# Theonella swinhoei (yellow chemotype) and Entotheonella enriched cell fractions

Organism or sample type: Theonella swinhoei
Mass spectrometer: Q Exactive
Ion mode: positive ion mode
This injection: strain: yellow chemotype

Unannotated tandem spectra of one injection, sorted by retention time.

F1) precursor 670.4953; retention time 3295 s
149.023 : 294
157.122 : 224
167.056 : 104
175.133 : 544
184.073 : 150
223.064 : 262
225.043 : 205
227.201 : 999
233.175 : 230
285.010 : 139
299.062 : 208
300.062 : 68
355.070 : 118
359.028 : 210
360.029 : 157
361.026 : 119
446.384 : 320
447.391 : 77

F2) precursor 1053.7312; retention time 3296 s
89.060 : 39
113.060 : 32
149.023 : 999
150.027 : 79
167.034 : 83
184.073 : 53
383.140 : 51
439.203 : 180
440.206 : 52
495.266 : 332
496.269 : 139
551.328 : 51

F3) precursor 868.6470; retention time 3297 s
133.086 : 286
149.023 : 344
157.122 : 148
175.133 : 306
184.073 : 999
193.159 : 252
225.043 : 196
227.200 : 387
233.175 : 127
255.232 : 241
299.062 : 237
307.263 : 224
439.204 : 136
495.266 : 492
496.267 : 129
551.329 : 270
735.383 : 131
868.656 : 826

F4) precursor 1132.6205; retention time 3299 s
184.073 : 999
212.103 : 468
258.108 : 365
259.091 : 237
285.009 : 237
299.062 : 337
316.165 : 197
340.162 : 240
355.070 : 213
359.028 : 316
439.201 : 208
487.215 : 323
495.266 : 804
496.269 : 296
551.329 : 372
552.331 : 182
1071.724 : 298
1072.726 : 265

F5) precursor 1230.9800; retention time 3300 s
95.086 : 69
109.102 : 45
113.060 : 46
121.101 : 42
184.073 : 174
252.269 : 248
253.272 : 44
264.268 : 999
265.272 : 178
266.284 : 248
267.287 : 43
278.284 : 918
279.288 : 180
282.279 : 103
296.294 : 94
439.203 : 80
495.266 : 187
496.269 : 68

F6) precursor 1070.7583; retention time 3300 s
383.140 : 56
439.203 : 327
440.206 : 87
495.266 : 999
496.269 : 330
497.272 : 39
551.329 : 258
552.332 : 94
607.390 : 35

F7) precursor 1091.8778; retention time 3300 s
89.060 : 41
113.060 : 38
119.086 : 35
184.073 : 65
383.140 : 131
384.144 : 33
439.203 : 504
440.206 : 146
495.266 : 999
496.269 : 352
497.272 : 61
551.328 : 146
552.331 : 54

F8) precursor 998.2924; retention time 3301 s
89.060 : 65
91.058 : 62
113.060 : 50
184.073 : 31
299.062 : 31
327.077 : 33
383.141 : 159
384.144 : 51
439.203 : 559
440.206 : 227
441.210 : 39
495.266 : 999
496.269 : 486
497.272 : 87
551.329 : 105
552.332 : 63

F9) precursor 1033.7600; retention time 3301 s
87.045 : 36
89.060 : 79
101.060 : 41
113.060 : 61
129.055 : 50
147.065 : 38
184.073 : 73
368.389 : 30
383.140 : 139
384.144 : 35
439.203 : 527
440.206 : 143
495.266 : 999
496.269 : 326
497.272 : 43
551.328 : 125
552.332 : 50

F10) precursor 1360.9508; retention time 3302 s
119.086 : 999
120.089 : 103
184.073 : 175
236.149 : 58
439.203 : 100
440.206 : 31
460.363 : 38
474.379 : 48
495.266 : 275
496.269 : 111
551.328 : 66
552.332 : 35
647.422 : 37
698.593 : 31
735.383 : 38

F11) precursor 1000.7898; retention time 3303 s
73.048 : 37
89.060 : 44
91.058 : 119
113.060 : 37
167.055 : 40
225.043 : 32
285.009 : 59
299.061 : 61
359.028 : 45
383.140 : 130
384.143 : 31
439.203 : 519
440.206 : 144
495.266 : 999
496.269 : 317
497.272 : 41
551.328 : 125
552.331 : 45

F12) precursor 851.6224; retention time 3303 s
149.023 : 197
175.133 : 190
184.074 : 232
299.258 : 476
439.203 : 329
454.405 : 214
495.266 : 999
496.270 : 329
530.225 : 216
551.329 : 356
685.435 : 732
686.438 : 391
719.365 : 189
735.386 : 234
790.412 : 195
791.410 : 889
792.414 : 590
793.416 : 222

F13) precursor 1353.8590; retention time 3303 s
495.266 : 274
551.503 : 872
552.507 : 245
647.422 : 999
648.426 : 441
664.318 : 206
689.915 : 437
690.414 : 838
690.915 : 648
691.416 : 354
704.349 : 173
720.380 : 377
721.383 : 201
722.378 : 189
1190.667 : 190
1191.665 : 539
1192.668 : 401
1193.669 : 174

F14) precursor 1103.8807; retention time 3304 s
89.060 : 42
113.060 : 36
184.073 : 68
383.140 : 119
439.203 : 470
440.206 : 119
495.266 : 999
496.269 : 298
497.272 : 50
551.328 : 168
552.332 : 65
647.422 : 62
648.426 : 30

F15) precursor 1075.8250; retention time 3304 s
383.140 : 138
384.144 : 34
439.203 : 517
440.206 : 166
495.266 : 999
496.269 : 396
497.272 : 92
551.328 : 136
552.332 : 67
685.435 : 143
686.439 : 72

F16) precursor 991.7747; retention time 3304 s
87.045 : 35
89.060 : 70
98.985 : 35
113.060 : 51
327.077 : 35
383.140 : 159
384.144 : 36
439.203 : 583
440.206 : 155
495.265 : 999
496.269 : 313
497.272 : 51
551.328 : 111
552.332 : 41

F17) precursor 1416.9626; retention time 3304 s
125.000 : 38
184.073 : 527
185.077 : 41
383.140 : 57
439.203 : 266
440.206 : 79
495.265 : 999
496.269 : 331
497.271 : 54
551.328 : 408
552.331 : 161
607.391 : 100
608.394 : 44
647.422 : 35

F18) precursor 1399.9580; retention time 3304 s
125.000 : 71
184.073 : 999
185.077 : 84
383.140 : 43
439.203 : 191
440.206 : 46
495.265 : 602
496.269 : 179
551.328 : 191
552.331 : 62
607.391 : 33

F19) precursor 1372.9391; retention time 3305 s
184.073 : 58
236.149 : 63
383.140 : 54
439.203 : 280
440.206 : 83
460.363 : 42
486.379 : 34
495.265 : 999
496.269 : 352
497.272 : 56
551.328 : 400
552.331 : 158
607.391 : 87
608.393 : 38
710.591 : 32

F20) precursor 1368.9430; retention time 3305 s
95.086 : 73
97.102 : 30
109.102 : 51
123.117 : 30
184.073 : 127
383.140 : 66
439.203 : 320
440.206 : 78
495.266 : 999
496.269 : 285
497.272 : 33
551.328 : 308
552.332 : 102
565.518 : 44
607.391 : 53

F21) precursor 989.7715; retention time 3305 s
87.045 : 35
89.060 : 72
98.985 : 40
113.060 : 54
327.078 : 32
383.140 : 152
439.203 : 569
440.206 : 105
495.266 : 999
496.269 : 219
497.272 : 34
551.328 : 112
552.332 : 34

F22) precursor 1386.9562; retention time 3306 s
184.073 : 59
236.149 : 36
383.140 : 73
439.203 : 327
440.206 : 116
495.266 : 999
496.269 : 409
497.272 : 81
551.328 : 312
552.331 : 147
553.335 : 31
607.391 : 55
647.422 : 48
648.425 : 32

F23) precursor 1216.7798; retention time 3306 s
352.678 : 396
353.180 : 161
439.203 : 319
495.266 : 999
496.269 : 331
551.329 : 365
647.422 : 173
663.312 : 270
690.415 : 212
719.377 : 269
734.386 : 163
735.385 : 301
839.411 : 255
841.411 : 251
950.538 : 299
951.537 : 572
952.539 : 307
1191.665 : 187

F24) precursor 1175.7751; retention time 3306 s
89.060 : 33
113.060 : 31
184.073 : 81
188.083 : 37
203.107 : 243
204.110 : 32
259.169 : 999
260.172 : 171
383.141 : 34
439.203 : 101
440.207 : 33
495.266 : 221
496.269 : 86
551.329 : 40

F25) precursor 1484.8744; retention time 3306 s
184.073 : 243
376.184 : 57
439.203 : 62
474.162 : 181
475.167 : 49
495.265 : 143
496.269 : 41
530.226 : 48
606.256 : 60
662.318 : 496
663.318 : 251
664.314 : 69
719.358 : 297
720.361 : 154
735.387 : 41
763.378 : 999
764.381 : 550
765.385 : 138

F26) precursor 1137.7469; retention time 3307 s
89.060 : 39
149.023 : 66
184.073 : 201
383.140 : 141
384.144 : 30
439.203 : 534
440.206 : 143
495.266 : 999
496.269 : 319
497.272 : 39
551.329 : 147
552.332 : 52

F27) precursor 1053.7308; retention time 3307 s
149.023 : 999
150.027 : 79
167.034 : 76
383.140 : 49
439.203 : 183
440.206 : 51
495.266 : 310
496.269 : 113
551.328 : 33

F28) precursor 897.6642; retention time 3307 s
175.133 : 91
439.203 : 261
440.206 : 70
474.162 : 95
495.266 : 999
496.269 : 332
530.224 : 127
551.329 : 470
552.332 : 183
607.391 : 127
647.422 : 256
648.426 : 118
662.318 : 76
718.382 : 72
719.381 : 81
735.385 : 110
777.395 : 125
778.397 : 71

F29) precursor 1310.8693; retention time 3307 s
95.086 : 82
113.060 : 132
184.074 : 280
383.140 : 151
385.229 : 129
439.203 : 486
440.207 : 134
441.292 : 490
442.295 : 179
495.266 : 999
496.270 : 338
535.338 : 318
536.340 : 135
551.329 : 201
591.397 : 446
592.401 : 219
647.426 : 160
685.436 : 86

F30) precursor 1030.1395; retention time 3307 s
147.117 : 100
191.143 : 111
439.203 : 97
495.266 : 320
496.269 : 100
535.297 : 151
551.329 : 109
591.360 : 201
647.422 : 999
648.425 : 431
689.915 : 214
690.416 : 279
690.916 : 187
704.350 : 95
720.381 : 126
735.383 : 804
736.386 : 413
737.388 : 134

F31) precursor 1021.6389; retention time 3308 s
147.117 : 150
439.203 : 303
440.207 : 91
495.266 : 999
496.269 : 364
551.329 : 321
552.332 : 136
647.422 : 340
648.427 : 130
664.318 : 74
682.427 : 110
682.928 : 92
689.915 : 115
690.415 : 210
690.915 : 158
691.417 : 77
704.349 : 77
720.381 : 86

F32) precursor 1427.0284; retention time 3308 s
102.128 : 778
103.131 : 42
125.000 : 68
184.073 : 999
185.077 : 89
439.203 : 65
495.266 : 178
496.269 : 34
551.329 : 57
662.317 : 32
718.391 : 38
763.381 : 31

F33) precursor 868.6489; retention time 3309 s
157.122 : 46
175.133 : 96
363.172 : 45
383.140 : 70
439.203 : 264
440.207 : 67
495.266 : 999
496.269 : 289
551.329 : 417
552.332 : 125
607.391 : 99
647.422 : 65
682.427 : 48
685.436 : 62
719.371 : 45
735.383 : 115
736.388 : 63
791.411 : 52

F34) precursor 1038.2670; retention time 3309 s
73.048 : 172
89.060 : 92
91.058 : 476
167.055 : 266
225.043 : 187
239.095 : 197
285.009 : 185
299.061 : 322
359.028 : 134
383.141 : 91
439.203 : 411
440.206 : 166
495.266 : 999
496.269 : 383
497.272 : 104
551.328 : 239
552.332 : 89
685.435 : 82

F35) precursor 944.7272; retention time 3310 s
87.045 : 36
89.060 : 62
113.060 : 45
149.023 : 45
191.143 : 32
383.140 : 159
384.143 : 36
439.203 : 562
440.206 : 150
495.266 : 999
496.269 : 337
497.272 : 49
551.328 : 120
552.332 : 43

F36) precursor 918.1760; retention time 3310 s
133.086 : 47
239.149 : 58
363.172 : 75
383.140 : 73
439.203 : 277
440.207 : 79
495.266 : 999
496.269 : 301
497.273 : 50
551.328 : 382
552.332 : 143
607.391 : 92
647.422 : 137
648.426 : 69
664.320 : 56
685.435 : 54
690.415 : 58
690.916 : 47

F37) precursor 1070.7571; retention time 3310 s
383.140 : 67
439.203 : 347
440.206 : 95
495.266 : 999
496.269 : 328
497.272 : 38
551.328 : 235
552.332 : 93

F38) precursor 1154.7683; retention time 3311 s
184.073 : 38
307.109 : 32
363.172 : 52
383.140 : 92
439.203 : 395
440.206 : 112
495.266 : 999
496.269 : 317
497.272 : 43
551.328 : 218
552.332 : 79
607.391 : 31

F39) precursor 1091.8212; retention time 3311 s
327.077 : 32
383.140 : 146
384.143 : 35
439.203 : 529
440.206 : 163
495.265 : 999
496.268 : 353
497.272 : 55
551.328 : 125
552.331 : 50

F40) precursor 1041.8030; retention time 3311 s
87.045 : 36
91.058 : 89
147.117 : 66
167.055 : 45
299.061 : 52
327.077 : 46
383.140 : 160
384.144 : 36
439.203 : 551
440.206 : 164
495.265 : 999
496.269 : 357
497.272 : 57
535.297 : 46
551.328 : 120
552.331 : 57
647.422 : 151
685.434 : 52

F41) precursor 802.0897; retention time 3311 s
115.076 : 95
117.091 : 108
149.023 : 56
175.133 : 59
184.073 : 70
439.203 : 148
440.207 : 67
495.266 : 473
496.269 : 245
497.272 : 73
535.298 : 51
551.329 : 146
552.332 : 95
591.361 : 44
647.422 : 169
648.425 : 88
685.435 : 999
686.439 : 241

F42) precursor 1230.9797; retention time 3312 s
147.117 : 114
184.073 : 60
252.268 : 250
264.268 : 999
265.272 : 171
266.284 : 222
278.284 : 904
279.287 : 168
282.279 : 100
296.294 : 85
439.203 : 225
440.206 : 69
495.266 : 477
496.269 : 165
551.329 : 99
647.422 : 215
648.425 : 108
1192.664 : 63

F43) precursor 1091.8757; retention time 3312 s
327.077 : 32
383.140 : 144
384.144 : 37
439.203 : 531
440.206 : 161
495.266 : 999
496.269 : 353
497.272 : 57
551.328 : 125
552.331 : 53

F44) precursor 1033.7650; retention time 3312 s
129.055 : 58
147.117 : 81
383.140 : 159
439.203 : 565
440.206 : 164
479.234 : 39
495.265 : 999
496.269 : 345
497.272 : 51
535.297 : 77
551.328 : 117
552.331 : 47
591.359 : 67
647.422 : 263
648.426 : 160
649.429 : 53
735.382 : 41
736.386 : 43

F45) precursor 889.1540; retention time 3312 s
167.056 : 159
225.043 : 186
239.095 : 119
255.232 : 121
285.010 : 301
299.062 : 293
309.279 : 106
355.070 : 148
359.028 : 449
360.028 : 93
439.203 : 307
440.207 : 105
495.266 : 999
496.269 : 407
497.272 : 101
551.329 : 366
552.332 : 161
647.422 : 110

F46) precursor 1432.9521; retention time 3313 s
184.073 : 745
439.203 : 178
479.234 : 121
495.265 : 581
496.269 : 218
535.297 : 272
536.300 : 97
551.328 : 230
552.331 : 101
591.359 : 235
592.363 : 92
647.153 : 124
647.422 : 999
648.425 : 467
649.428 : 105
665.162 : 149
683.172 : 138
898.316 : 164

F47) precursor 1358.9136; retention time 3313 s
119.086 : 295
399.135 : 230
439.203 : 359
440.206 : 112
455.198 : 560
456.201 : 138
495.265 : 999
496.269 : 312
511.260 : 462
512.264 : 137
535.296 : 204
551.328 : 260
591.359 : 186
592.362 : 111
647.422 : 775
648.425 : 506
649.428 : 207
735.382 : 192

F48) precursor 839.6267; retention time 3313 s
117.091 : 252
175.133 : 160
227.200 : 233
255.232 : 182
283.263 : 187
311.294 : 134
312.298 : 111
439.203 : 265
495.266 : 999
496.269 : 265
530.224 : 146
551.329 : 385
685.435 : 134
686.439 : 184
687.442 : 469
688.445 : 149
718.383 : 119
763.380 : 120

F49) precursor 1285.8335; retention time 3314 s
184.073 : 56
327.077 : 50
343.072 : 49
383.140 : 167
399.135 : 142
439.203 : 539
440.206 : 151
455.198 : 274
456.201 : 78
495.266 : 999
496.269 : 313
497.271 : 47
511.261 : 174
512.263 : 59
513.348 : 132
551.328 : 132
552.332 : 48
647.422 : 53

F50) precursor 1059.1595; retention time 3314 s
147.117 : 59
383.140 : 92
396.419 : 65
439.203 : 324
440.206 : 105
495.266 : 999
496.269 : 384
497.272 : 85
551.328 : 402
552.331 : 185
607.391 : 111
647.422 : 114
664.319 : 67
689.915 : 175
690.415 : 238
690.916 : 163
691.417 : 66
792.415 : 66

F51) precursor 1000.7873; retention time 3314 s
73.048 : 32
89.060 : 54
91.058 : 92
113.060 : 38
167.055 : 31
225.043 : 30
285.009 : 60
299.062 : 48
359.028 : 34
383.140 : 147
384.143 : 33
439.203 : 557
440.206 : 149
495.265 : 999
496.269 : 342
497.272 : 43
551.328 : 127
552.332 : 44

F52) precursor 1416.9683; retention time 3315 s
184.073 : 35
383.140 : 49
439.203 : 271
440.206 : 77
495.265 : 999
496.268 : 330
497.270 : 51
551.328 : 406
552.331 : 161
607.390 : 90
608.394 : 39
647.422 : 36
719.351 : 30

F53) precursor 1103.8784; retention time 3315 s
383.140 : 134
439.203 : 506
440.206 : 109
495.265 : 999
496.269 : 268
497.271 : 37
535.297 : 47
551.328 : 147
552.331 : 45
647.421 : 128
648.425 : 61

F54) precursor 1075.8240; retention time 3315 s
327.077 : 31
383.140 : 149
384.144 : 35
439.203 : 538
440.206 : 168
495.265 : 999
496.269 : 360
497.272 : 75
551.328 : 121
552.331 : 54
685.435 : 131
686.438 : 64

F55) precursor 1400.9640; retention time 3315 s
184.073 : 102
383.140 : 76
439.203 : 333
440.206 : 91
495.266 : 999
496.269 : 311
497.272 : 48
551.328 : 317
552.332 : 106
607.391 : 59
647.422 : 33

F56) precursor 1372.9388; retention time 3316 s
383.140 : 49
439.203 : 270
440.206 : 82
495.265 : 999
496.268 : 345
497.271 : 55
551.328 : 395
552.331 : 151
607.391 : 80
608.393 : 36

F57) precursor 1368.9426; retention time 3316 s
383.140 : 65
439.203 : 318
440.206 : 80
495.266 : 999
496.269 : 289
497.272 : 30
551.328 : 306
552.331 : 104
607.391 : 48

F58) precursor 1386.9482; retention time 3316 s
383.140 : 72
439.203 : 331
440.206 : 100
495.266 : 999
496.269 : 351
497.272 : 56
535.297 : 42
551.328 : 299
552.331 : 123
591.360 : 35
607.391 : 52
647.422 : 157
648.425 : 90
662.318 : 47
763.378 : 61
764.381 : 37

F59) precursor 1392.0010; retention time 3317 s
147.117 : 74
327.077 : 39
383.140 : 134
384.144 : 33
439.203 : 479
440.206 : 140
495.266 : 999
496.269 : 356
497.272 : 76
551.328 : 172
552.331 : 82
647.422 : 55
689.914 : 36
690.415 : 47
690.915 : 34
1190.667 : 33
1191.665 : 86
1192.666 : 63

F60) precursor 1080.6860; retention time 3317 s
89.060 : 67
147.117 : 227
327.078 : 60
383.141 : 204
384.143 : 83
439.203 : 561
440.206 : 275
441.209 : 101
495.266 : 999
496.269 : 557
497.272 : 233
498.275 : 58
551.328 : 191
552.332 : 88
647.422 : 180
648.425 : 79
664.318 : 92
735.383 : 82
